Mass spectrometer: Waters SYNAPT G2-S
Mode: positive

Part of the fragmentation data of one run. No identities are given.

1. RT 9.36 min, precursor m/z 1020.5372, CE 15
<productMz>949.265 965.872 1001.262 118.146 862.874 1016.531 975.457 867.328 1010.951 823.910 1016.562 753.235 914.810 982.469 919.402 959.689 1003.091 890.525 1017.204 1012.363 909.052 908.664</productMz>
<h>1000 616 571 546 509 471 463 436 431 420 414 390 384 373 371 358 341 335 316 315 311 301</h>

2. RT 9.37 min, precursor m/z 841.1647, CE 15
<productMz>841.167 798.943 84.082 823.376 816.504 129.104 836.294 741.284 831.278 829.367 824.495 838.282 829.812 820.582 826.717 838.813 833.183 830.998 774.696 825.000 752.720 761.132</productMz>
<h>1000 946 938 926 917 894 861 746 730 682 665 662 593 584 562 560 541 530 526 501 499 492</h>

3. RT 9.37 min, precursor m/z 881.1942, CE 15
<productMz>853.830 843.460 771.836 831.928 816.322 819.490 723.536 55.920 867.148 732.793 831.586 736.438 860.234 808.763 878.364 835.331 878.945 778.676 138.908 69.063 872.486 799.137</productMz>
<h>1000 921 896 879 758 735 726 598 540 535 497 489 478 471 425 424 415 414 402 382 381 377</h>

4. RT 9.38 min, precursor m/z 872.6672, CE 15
<productMz>801.975 807.330 854.070 857.268 870.389 86.097 120.081 821.083 755.216 811.664 749.388 819.623 686.766 869.293 704.844 869.331 129.103 730.088 864.592 840.841 136.077 587.585</productMz>
<h>1000 658 610 492 449 409 399 386 383 366 354 335 328 328 326 306 271 271 271 266 260 260</h>

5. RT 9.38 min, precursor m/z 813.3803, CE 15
<productMz>233.103 811.730 136.075 118.922 760.736 717.545 802.591 777.392 759.669 757.485 768.570 795.086 642.195 802.550 786.650 799.563 749.652 746.910 800.250 84.081 602.505 664.071</productMz>
<h>1000 762 725 651 642 630 571 549 546 534 528 522 518 518 478 469 457 444 435 432 432 432</h>

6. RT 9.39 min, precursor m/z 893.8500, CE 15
<productMz>867.621 856.951 767.957 864.229 855.260 891.843 890.329 809.313 845.715 845.791 774.636 880.159 574.871 854.300 829.006 893.852 878.327 876.325 129.103 84.083 705.751 889.689</productMz>
<h>1000 921 863 741 738 732 712 690 635 556 554 543 539 527 516 514 498 473 455 444 444 442</h>

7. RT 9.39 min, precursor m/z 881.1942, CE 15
<productMz>210.898 812.454 859.673 852.983 797.618 861.799 777.920 808.502 831.463 863.745 871.971 834.559 820.530 685.247 717.494 855.640 873.365 775.013 808.901 870.443 850.460 683.380</productMz>
<h>1000 816 791 621 577 539 504 500 486 482 475 473 464 434 411 411 409 407 402 402 400 396</h>

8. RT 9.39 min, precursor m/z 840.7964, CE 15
<productMz>129.103 807.744 835.858 833.468 810.765 831.506 824.878 824.496 785.815 86.097 797.813 837.188 824.999 828.307 816.793 829.349 830.309 745.535 799.699 784.604 818.194 671.383</productMz>
<h>1000 914 910 865 758 728 698 633 582 551 534 522 501 471 467 443 435 425 414 409 394 386</h>

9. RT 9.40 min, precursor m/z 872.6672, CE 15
<productMz>846.465 869.325 864.643 855.116 720.664 863.888 848.908 791.766 136.077 814.520 753.233 120.082 86.098 778.908 869.081 868.479 797.042 859.297 708.396 825.812 852.529 738.552</productMz>
<h>1000 952 506 484 443 426 419 396 366 345 341 339 337 317 313 307 304 304 297 285 285 273</h>

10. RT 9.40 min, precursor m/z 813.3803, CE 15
<productMz>768.846 727.716 719.744 567.459 120.081 734.963 738.255 762.290 614.054 758.000 763.179 758.949 767.001 780.914 672.131 110.072 767.891 129.103 659.582 727.404 136.078 746.400</productMz>
<h>1000 965 878 811 796 790 786 737 715 671 649 575 570 557 535 527 522 518 509 492 490 465</h>

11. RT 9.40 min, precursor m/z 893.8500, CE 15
<productMz>893.849 814.690 876.848 848.675 881.845 861.454 129.103 886.418 720.893 870.197 845.149 864.976 881.178 722.475 874.936 882.898 120.082 777.452 884.436 746.716 631.408 855.199</productMz>
<h>1000 828 810 763 660 601 554 476 436 429 426 399 373 366 355 355 350 342 336 324 317 312</h>

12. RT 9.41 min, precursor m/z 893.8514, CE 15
<productMz>776.209 745.252 124.844 864.495 855.813 831.209 891.708 753.085 791.833 129.103 883.452 136.077 837.523 530.616 878.241 802.616 888.940 55.058 832.649 850.788 851.854 69.942</productMz>
<h>1000 868 847 820 726 701 695 659 649 539 536 525 513 482 482 460 458 456 450 446 442 426</h>

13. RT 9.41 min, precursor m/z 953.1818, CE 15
<productMz>918.509 947.944 928.736 914.969 733.044 950.981 901.499 934.362 953.170 939.703 940.858 909.016 943.226 875.095 120.082 916.210 819.061 948.678 949.809 876.720 926.471 949.128</productMz>
<h>1000 955 699 660 630 603 574 572 550 543 532 529 515 507 496 495 491 475 466 439 433 433</h>

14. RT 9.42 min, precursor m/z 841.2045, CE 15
<productMz>816.948 714.555 829.088 806.054 825.002 772.421 756.945 681.420 756.633 800.178 767.156 759.788 831.784 813.492 828.316 136.075 830.378 778.841 834.603 828.081 829.797 717.427</productMz>
<h>1000 638 608 576 555 545 537 515 513 499 487 469 467 436 424 424 424 420 396 382 380 376</h>

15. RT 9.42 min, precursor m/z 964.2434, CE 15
<productMz>948.471 923.840 955.995 961.823 910.020 960.596 899.707 872.156 875.932 845.330 962.732 938.323 910.806 860.801 962.420 944.844 823.081 888.218 892.888 932.788 953.586 894.053</productMz>
<h>1000 708 565 510 480 471 397 348 334 328 328 322 314 311 272 265 262 255 250 245 242 239</h>

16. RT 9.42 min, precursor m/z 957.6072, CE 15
<productMz>957.611 947.211 911.730 725.681 252.079 846.763 805.513 876.766 841.318 838.618 830.121 801.400 904.187 926.714 942.708 827.615 833.670 865.855 939.295 908.146 885.934 780.931</productMz>
<h>1000 698 618 552 516 506 495 487 461 448 436 413 408 387 368 361 344 344 337 323 303 285</h>

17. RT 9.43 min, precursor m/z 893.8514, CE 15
<productMz>893.845 698.226 891.787 837.338 891.663 792.501 129.102 862.983 865.212 890.775 806.643 864.646 887.572 829.428 891.902 806.113 884.613 699.735 796.061 96.954 835.893 817.429</productMz>
<h>1000 478 424 381 320 318 300 269 263 263 257 256 250 244 235 234 229 224 222 220 220 219</h>

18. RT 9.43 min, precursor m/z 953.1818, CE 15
<productMz>887.471 948.643 836.244 943.110 932.780 918.687 719.709 927.770 945.903 932.930 949.270 951.463 949.746 129.102 941.539 943.588 945.359 940.681 777.865 859.731 797.284 946.759</productMz>
<h>1000 652 382 375 342 340 316 305 299 286 286 280 277 275 272 268 266 260 258 257 250 244</h>

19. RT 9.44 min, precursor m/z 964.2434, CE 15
<productMz>950.384 163.159 961.986 837.858 824.684 392.339 959.680 878.542 773.221 953.987 844.438 958.253 932.443 835.046 933.716 950.608 863.503 959.746 962.513 934.926 932.661 842.434</productMz>
<h>1000 852 812 755 730 700 605 552 550 497 469 461 448 402 396 389 385 372 370 361 359 353</h>

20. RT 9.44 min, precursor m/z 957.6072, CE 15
<productMz>934.312 395.158 780.397 797.526 825.785 889.733 897.263 872.211 947.324 814.951 696.358 868.713 948.986 910.968 929.643 953.964 887.030 954.827 933.990 883.930 943.012 881.313</productMz>
<h>1000 690 587 551 521 511 506 439 426 422 420 407 401 394 382 380 375 350 342 336 335 333</h>

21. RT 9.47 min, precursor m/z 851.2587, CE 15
<productMz>645.518 846.567 833.372 842.955 804.516 70.065 791.008 129.102 709.568 694.232 717.845 847.807 745.261 768.900 810.470 793.792 735.152 741.407 719.890 715.365 771.763 767.543</productMz>
<h>1000 593 548 505 492 432 424 394 381 347 341 338 330 323 317 304 300 291 289 276 268 261</h>

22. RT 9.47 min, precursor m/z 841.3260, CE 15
<productMz>84.081 120.081 825.021 815.587 838.542 662.276 748.116 806.886 727.743 129.103 813.020 838.185 342.133 816.965 822.430 674.336 815.549 797.394 822.465 795.606 736.422 819.393</productMz>
<h>1000 989 981 897 883 813 760 751 715 693 603 536 530 528 528 517 517 500 500 486 483 475</h>

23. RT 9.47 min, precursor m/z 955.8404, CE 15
<productMz>753.662 915.370 865.269 851.657 934.990 775.401 875.375 837.537 949.385 840.618 692.753 838.844 733.407 727.960 888.770 921.552 120.082 707.187 898.434 907.230 908.222 840.374</productMz>
<h>1000 416 411 351 339 336 332 331 316 297 295 276 269 268 265 263 253 249 226 226 222 219</h>

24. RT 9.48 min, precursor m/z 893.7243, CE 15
<productMz>785.602 871.000 834.736 842.600 883.456 129.104 686.979 794.041 891.771 884.054 884.947 889.480 829.882 889.841 717.433 698.567 810.944 84.082 869.853 699.391 136.077 631.337</productMz>
<h>1000 939 823 781 758 732 731 688 688 686 662 640 616 598 597 567 563 513 509 506 499 498</h>

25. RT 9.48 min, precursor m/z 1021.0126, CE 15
<productMz>1006.740 903.075 1017.314 981.359 1008.044 1017.495 793.504 991.519 731.217 843.534 990.782 955.989 801.728 992.328 857.925 989.634 120.082 834.010 970.031 1017.450 998.021 766.538</productMz>
<h>1000 905 578 567 555 543 472 455 440 424 418 360 356 348 333 310 309 302 295 290 283 279</h>

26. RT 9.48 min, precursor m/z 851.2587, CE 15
<productMz>799.409 834.205 848.654 710.736 84.082 822.631 120.082 719.585 793.109 821.542 833.410 691.979 568.021 824.407 761.247 833.570 802.197 801.821 748.891 791.931 662.110 815.612</productMz>
<h>1000 939 845 826 778 668 621 587 584 584 584 574 564 561 543 507 487 470 463 460 433 433</h>

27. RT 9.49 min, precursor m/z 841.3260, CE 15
<productMz>773.191 781.258 664.570 797.343 832.855 129.103 783.924 837.486 815.088 86.096 728.843 699.578 838.985 761.043 835.224 120.082 822.820 831.916 629.049 816.849 807.681 699.422</productMz>
<h>1000 978 912 848 736 725 714 589 571 562 543 521 519 488 472 471 468 463 461 461 455 450</h>

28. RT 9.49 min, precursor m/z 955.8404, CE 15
<productMz>939.531 841.341 953.500 908.044 942.285 861.152 841.427 914.743 859.242 768.838 767.937 952.324 941.922 948.267 922.516 945.675 927.923 905.878 856.516 892.085 910.621 920.216</productMz>
<h>1000 865 836 783 758 752 727 712 650 617 577 571 548 508 479 477 449 439 436 436 434 431</h>

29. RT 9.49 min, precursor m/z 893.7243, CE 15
<productMz>890.973 858.098 784.826 846.860 129.103 872.161 717.935 781.654 776.889 893.736 861.308 839.440 888.463 86.099 812.637 878.425 862.970 870.450 834.281 884.840 883.606 830.503</productMz>
<h>1000 935 653 560 522 474 460 449 438 413 394 385 379 358 358 328 322 312 302 277 272 269</h>

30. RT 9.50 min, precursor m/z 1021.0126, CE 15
<productMz>1014.552 980.394 927.079 900.853 804.969 862.528 995.764 954.773 985.766 1018.761 717.434 988.521 813.336 861.147 1018.566 740.941 890.529 934.658 959.557 1018.893 557.637 661.284</productMz>
<h>1000 539 373 372 365 365 351 349 330 326 317 301 299 295 283 265 261 256 252 248 241 237</h>

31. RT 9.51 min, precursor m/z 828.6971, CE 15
<productMz>808.176 80.010 120.082 769.810 779.951 669.305 813.160 110.073 789.186 678.919 783.221 742.394 676.742 752.702 678.253 694.201 766.145 740.697 635.986 241.739 765.502 800.437</productMz>
<h>1000 944 771 751 712 689 666 646 580 556 540 526 523 503 480 447 440 434 424 401 397 391</h>

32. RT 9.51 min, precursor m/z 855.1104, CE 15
<productMz>125.923 841.313 223.886 741.025 735.412 136.074 818.818 805.842 774.559 824.896 761.077 730.215 808.966 605.894 853.210 710.788 849.807 803.052 796.181 779.903 824.770 788.625</productMz>
<h>1000 766 525 435 361 353 336 315 314 300 284 281 278 273 266 258 251 244 240 237 220 211</h>

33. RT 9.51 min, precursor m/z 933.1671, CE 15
<productMz>886.665 849.769 913.887 882.561 868.060 649.017 886.715 914.522 920.031 70.067 860.204 908.134 930.229 844.094 712.423 702.015 874.811 795.859 925.302 896.241 778.408 837.612</productMz>
<h>1000 944 941 910 844 757 751 748 723 646 642 639 639 632 607 576 561 555 555 533 514 514</h>

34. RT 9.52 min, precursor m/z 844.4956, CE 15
<productMz>840.319 117.889 827.779 842.724 739.039 642.235 688.803 832.724 842.573 129.104 805.307 746.147 84.083 763.829 755.868 791.668 806.482 630.245 786.206 822.921 818.170 837.321</productMz>
<h>1000 893 844 729 611 584 577 494 366 351 350 333 329 303 295 295 286 278 278 276 246 233</h>

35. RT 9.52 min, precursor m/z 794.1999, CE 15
<productMz>699.968 86.096 291.275 765.791 129.104 683.682 648.025 767.500 757.152 84.081 120.080 733.484 666.045 723.000 738.791 752.404 776.313 750.777 775.660 722.377 717.926 602.787</productMz>
<h>1000 823 797 760 684 680 640 631 571 557 552 546 545 519 506 474 460 457 443 429 423 420</h>

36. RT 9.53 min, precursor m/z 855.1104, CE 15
<productMz>851.484 828.641 752.305 224.895 781.632 822.969 735.045 786.530 120.082 848.011 771.958 832.180 742.838 794.368 289.090 851.519 793.762 766.520 297.204 788.282 781.296 685.983</productMz>
<h>1000 931 907 869 831 769 755 683 672 638 604 548 472 466 462 455 452 438 427 427 417 414</h>

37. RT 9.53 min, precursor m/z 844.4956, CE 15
<productMz>621.270 86.097 842.968 792.408 702.648 784.878 719.841 803.853 808.860 670.343 842.475 613.534 769.816 694.255 841.313 129.104 700.936 839.937 159.093 834.530 707.277 129.101</productMz>
<h>1000 943 928 882 878 748 737 721 714 676 637 630 623 615 611 598 569 565 550 542 534 526</h>

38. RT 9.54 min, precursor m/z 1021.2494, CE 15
<productMz>969.574 74.884 1012.358 928.570 979.021 1008.565 917.332 1003.793 835.114 622.198 1004.869 870.997 955.475 903.074 844.181 69.961 873.687 907.097 912.298 895.567 927.307 999.418</productMz>
<h>1000 961 949 933 931 908 863 857 855 853 848 824 816 799 756 740 734 712 712 696 691 675</h>

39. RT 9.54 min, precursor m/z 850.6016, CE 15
<productMz>838.827 835.433 120.845 834.842 819.846 136.077 807.413 480.266 786.764 846.122 657.158 785.534 826.442 817.230 830.977 751.497 815.912 830.167 825.699 731.373 807.264 841.256</productMz>
<h>1000 669 538 506 496 417 375 365 363 347 341 341 333 325 325 321 321 317 268 254 252 244</h>

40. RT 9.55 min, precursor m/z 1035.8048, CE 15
<productMz>840.365 1017.321 1018.603 975.992 1029.050 910.035 878.444 988.267 990.165 1028.467 1020.714 1028.799 908.812 984.177 1013.358 804.565 1032.612 933.224 1019.614 705.832 1016.946 1020.539</productMz>
<h>1000 589 492 450 412 398 395 378 378 376 346 346 337 329 309 307 307 306 296 287 287 273</h>

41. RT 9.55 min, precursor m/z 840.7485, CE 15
<productMz>814.686 129.103 796.413 817.685 831.380 824.496 791.051 703.080 771.710 717.432 84.082 790.651 835.470 711.338 815.469 789.560 749.453 706.464 819.412 813.708 86.097 837.795</productMz>
<h>1000 931 878 689 635 616 595 548 548 543 536 519 517 504 490 487 485 471 462 460 451 365</h>

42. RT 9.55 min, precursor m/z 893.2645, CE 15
<productMz>832.510 883.298 886.981 659.067 854.999 886.232 129.103 881.400 805.290 890.225 778.138 865.333 863.524 878.466 733.233 872.395 803.309 826.428 890.282 860.474 709.278 852.204</productMz>
<h>1000 915 704 613 612 437 395 356 349 304 300 291 284 283 268 264 257 257 255 253 251 244</h>

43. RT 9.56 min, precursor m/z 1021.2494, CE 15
<productMz>353.730 899.864 1019.653 872.998 956.348 926.692 993.816 829.639 1019.108 954.482 1016.992 974.638 954.036 999.152 962.983 933.880 824.506 1003.298 1014.549 892.848 1021.260 1015.763</productMz>
<h>1000 703 632 612 432 422 385 363 330 324 302 295 285 281 267 265 261 252 243 240 240 236</h>

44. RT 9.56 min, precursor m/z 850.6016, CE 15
<productMz>129.102 702.382 726.812 841.449 814.508 846.433 713.734 136.077 823.836 604.673 830.456 834.139 370.258 592.331 758.813 773.140 840.810 696.215 844.418 779.134 808.129 763.384</productMz>
<h>1000 905 822 656 627 534 458 422 422 413 413 413 403 400 397 397 381 374 374 365 365 353</h>

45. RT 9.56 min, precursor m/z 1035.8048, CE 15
<productMz>1029.387 97.939 851.388 981.861 750.228 862.347 751.593 1024.068 991.684 940.225 1033.434 1031.762 1002.951 1012.930 1007.213 905.251 217.090 815.563 738.168 909.998 959.219 855.429</productMz>
<h>1000 988 956 784 763 678 661 657 632 611 590 555 511 506 500 494 485 479 471 468 465 453</h>

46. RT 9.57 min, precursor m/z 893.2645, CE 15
<productMz>825.971 881.908 886.421 870.713 86.097 862.161 865.398 870.691 884.938 871.666 882.255 881.955 788.933 875.682 84.082 754.019 871.588 889.639 693.387 815.812 806.514 872.279</productMz>
<h>1000 760 573 530 520 499 472 450 425 415 413 411 410 410 408 406 404 403 402 398 390 385</h>

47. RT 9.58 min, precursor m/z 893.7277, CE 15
<productMz>858.630 893.734 881.650 843.140 781.226 827.986 851.297 891.606 851.804 847.756 126.040 815.779 843.619 871.515 155.166 252.737 852.247 717.425 817.217 876.331 122.928 60.953</productMz>
<h>1000 877 845 806 803 802 791 691 635 609 603 584 584 538 520 503 503 490 456 422 421 418</h>

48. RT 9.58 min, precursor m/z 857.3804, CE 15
<productMz>843.625 758.012 686.130 714.247 799.279 636.091 753.821 726.832 715.440 795.586 782.183 120.082 817.605 722.401 155.084 854.509 642.542 838.987 846.414 86.096 110.073 761.373</productMz>
<h>1000 313 217 207 202 193 191 182 179 170 163 162 159 156 153 149 148 146 143 140 138 136</h>

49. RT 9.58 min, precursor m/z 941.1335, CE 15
<productMz>929.434 787.316 889.827 895.940 934.691 822.161 877.589 926.214 883.282 937.482 918.491 783.468 897.786 875.566 936.344 892.159 771.897 933.137 895.799 690.871 892.457 902.750</productMz>
<h>1000 436 405 366 331 326 308 300 282 274 269 256 255 251 237 225 220 212 202 201 194 185</h>

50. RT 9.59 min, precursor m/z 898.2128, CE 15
<productMz>831.815 724.095 871.904 661.537 896.503 896.194 703.368 887.821 876.190 860.346 772.113 857.367 814.935 775.636 636.931 729.722 870.369 719.356 778.308 895.852 803.957 885.940</productMz>
<h>1000 892 727 704 589 566 560 519 513 504 499 493 472 463 434 425 422 419 414 414 396 384</h>

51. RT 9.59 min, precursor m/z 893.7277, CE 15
<productMz>885.614 828.364 892.036 887.851 869.445 890.512 693.392 886.935 882.164 824.501 893.739 880.537 774.075 877.981 790.892 129.104 866.068 885.484 798.840 882.975 774.480 785.243</productMz>
<h>1000 774 750 603 597 579 463 391 383 380 374 362 357 350 348 342 331 328 327 327 313 310</h>

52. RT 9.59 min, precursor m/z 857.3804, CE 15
<productMz>261.881 760.633 308.072 855.104 824.506 816.168 775.281 800.929 810.403 842.423 129.103 829.050 833.991 790.178 701.115 470.300 771.970 627.722 702.621 722.396 603.576 699.746</productMz>
<h>1000 758 667 568 518 516 500 498 482 461 441 437 396 355 351 321 294 281 278 278 274 271</h>

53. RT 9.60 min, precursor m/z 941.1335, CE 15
<productMz>934.062 771.203 762.507 913.749 884.619 909.117 876.308 847.455 894.410 936.877 591.955 813.093 784.781 930.815 919.096 669.871 914.230 857.828 783.765 860.006 879.215 911.397</productMz>
<h>1000 954 788 736 722 670 645 633 576 576 547 547 513 481 476 473 450 444 424 424 421 421</h>

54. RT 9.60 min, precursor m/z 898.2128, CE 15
<productMz>713.232 849.463 807.885 891.480 752.826 885.157 129.103 867.931 837.827 847.300 734.032 781.484 829.711 814.327 832.444 814.191 870.459 877.088 806.032 607.782 893.730 882.323</productMz>
<h>1000 966 959 955 914 873 839 764 734 700 686 682 682 659 618 607 565 558 536 532 532 513</h>

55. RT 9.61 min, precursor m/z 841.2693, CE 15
<productMz>729.474 805.600 710.143 837.425 800.383 814.072 51.926 767.537 237.727 830.842 797.178 90.114 135.868 589.465 797.153 823.910 64.080 406.741 118.108 502.446 826.290 832.445</productMz>
<h>1000 662 524 513 484 429 409 356 344 344 311 303 293 286 283 271 263 257 255 250 242 229</h>

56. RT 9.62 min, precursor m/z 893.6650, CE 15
<productMz>891.778 882.898 872.811 883.227 860.809 887.796 757.481 886.024 96.042 86.096 891.716 889.808 385.756 893.675 726.306 816.475 818.590 842.026 773.279 884.034 888.991 717.931</productMz>
<h>1000 865 864 729 669 666 662 636 634 607 551 543 487 464 462 458 456 455 442 440 427 393</h>

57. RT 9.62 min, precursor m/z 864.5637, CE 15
<productMz>739.329 861.808 805.426 793.703 808.922 831.145 815.943 846.666 785.661 855.871 751.466 705.012 824.103 845.959 808.148 852.904 858.296 574.420 249.157 741.621 755.168 636.313</productMz>
<h>1000 800 681 673 600 600 559 531 493 475 467 464 464 464 461 449 447 435 403 403 403 394</h>

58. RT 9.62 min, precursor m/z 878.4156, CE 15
<productMz>860.735 794.448 788.520 841.359 841.287 808.058 248.213 717.406 86.097 120.082 859.967 841.083 869.299 308.198 837.441 808.108 753.311 836.439 800.106 868.816 747.745 850.591</productMz>
<h>1000 833 767 748 745 638 611 584 571 571 526 502 453 447 444 433 429 416 413 401 398 398</h>

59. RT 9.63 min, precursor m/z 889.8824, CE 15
<productMz>835.342 884.710 769.999 722.790 722.022 884.503 805.430 755.673 713.600 865.759 799.156 120.082 883.247 858.588 671.908 717.936 818.736 835.682 729.545 806.532 720.759 782.426</productMz>
<h>1000 815 729 623 563 542 532 470 466 427 407 397 396 347 345 345 341 330 310 295 287 280</h>

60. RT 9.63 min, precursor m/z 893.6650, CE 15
<productMz>875.458 705.976 882.683 883.631 883.150 110.073 885.939 809.924 744.456 741.144 889.313 890.962 803.016 835.148 691.228 772.167 802.811 724.801 682.195 717.431 871.001 891.595</productMz>
<h>1000 656 599 506 494 458 439 418 416 403 397 390 386 374 359 344 335 333 325 325 321 321</h>
